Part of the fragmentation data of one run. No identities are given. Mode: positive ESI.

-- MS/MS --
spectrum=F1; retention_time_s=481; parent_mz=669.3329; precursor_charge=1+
Peak;mass;I(rel)
1;669.3359;38
2;614.2766;23
3;613.2724;85
4;558.2128;12
5;557.2092;53
6;370.1878;15
7;369.1847;100
8;313.1218;33
9;283.1109;13
10;181.0271;22

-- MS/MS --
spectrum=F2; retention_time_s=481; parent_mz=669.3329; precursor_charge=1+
Peak;mass;I(rel)
1;613.4911;100
2;612.7531;6
3;558.4251;1
4;557.3764;16
5;369.7835;13
6;369.0952;3

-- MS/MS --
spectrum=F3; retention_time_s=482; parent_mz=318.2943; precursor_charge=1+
Peak;mass;I(rel)
1;301.1451;17
2;300.2744;7
3;286.2619;76
4;283.2458;2
5;258.2971;6
6;169.1712;2
7;157.0647;6
8;108.0981;100
9;107.0592;3
10;98.9860;3

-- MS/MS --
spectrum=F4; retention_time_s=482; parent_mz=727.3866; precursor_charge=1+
Peak;mass;I(rel)
1;671.3403;6
2;670.3372;42
3;669.3337;100
4;614.2745;31
5;613.2706;86
6;558.2101;8
7;557.2072;24
8;370.1870;9
9;369.1837;44
10;313.1209;8

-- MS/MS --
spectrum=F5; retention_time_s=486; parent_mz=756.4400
Peak;mass;I(rel)
1;756.4406;18
2;754.1900;4
3;669.3339;100
4;613.2699;43
5;576.2853;4
6;369.1820;15
7;262.9110;3
8;200.7985;3
9;192.9898;4
10;133.0863;13

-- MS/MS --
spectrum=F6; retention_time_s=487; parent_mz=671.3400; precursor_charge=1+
Peak;mass;I(rel)
1;671.3399;49
2;615.2768;86
3;614.2745;98
4;559.2142;42
5;558.2118;57
6;371.1896;38
7;370.1870;100
8;369.1840;69
9;313.1210;26
10;181.0266;28

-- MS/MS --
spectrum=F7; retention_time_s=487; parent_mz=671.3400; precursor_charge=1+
Peak;mass;I(rel)
1;615.1840;23
2;614.2833;100
3;559.2664;1
4;558.2894;5
5;557.2943;1
6;370.2613;5
7;369.2640;4

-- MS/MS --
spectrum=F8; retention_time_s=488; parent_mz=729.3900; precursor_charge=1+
Peak;mass;I(rel)
1;671.4050;24
2;670.4169;100
3;669.4032;17

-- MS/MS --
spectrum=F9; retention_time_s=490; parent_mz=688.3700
Peak;mass;I(rel)
1;679.8186;8
2;671.3796;100
3;670.5125;8
4;645.5877;4
5;629.5348;2
6;628.5370;3
7;471.2041;2
8;470.3441;2
9;469.4156;3
10;385.2195;2

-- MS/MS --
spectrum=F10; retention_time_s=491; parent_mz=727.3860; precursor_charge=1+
Peak;mass;I(rel)
1;669.3329;100
2;613.2711;80
3;559.3697;5
4;557.2092;20
5;514.2074;6
6;432.2682;5
7;369.1842;34
8;313.1202;7
9;222.0887;5
10;150.0809;5

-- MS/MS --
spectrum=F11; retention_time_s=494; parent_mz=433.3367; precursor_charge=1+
Peak;mass;I(rel)
1;373.3164;25
2;372.3102;6
3;223.1387;64
4;206.1118;96
5;205.1058;100
6;204.0997;5
7;191.1124;9
8;164.1012;5
9;163.1172;67
10;162.1111;19

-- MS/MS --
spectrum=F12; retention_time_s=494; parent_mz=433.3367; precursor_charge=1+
Peak;mass;I(rel)
1;415.3493;14
2;414.3978;11
3;401.3220;61
4;400.3548;21
5;373.3308;15
6;372.3815;5
7;223.1780;100
8;206.1392;12
9;205.1734;14
10;163.1977;2

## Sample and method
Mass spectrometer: LTQ Velos ETD
This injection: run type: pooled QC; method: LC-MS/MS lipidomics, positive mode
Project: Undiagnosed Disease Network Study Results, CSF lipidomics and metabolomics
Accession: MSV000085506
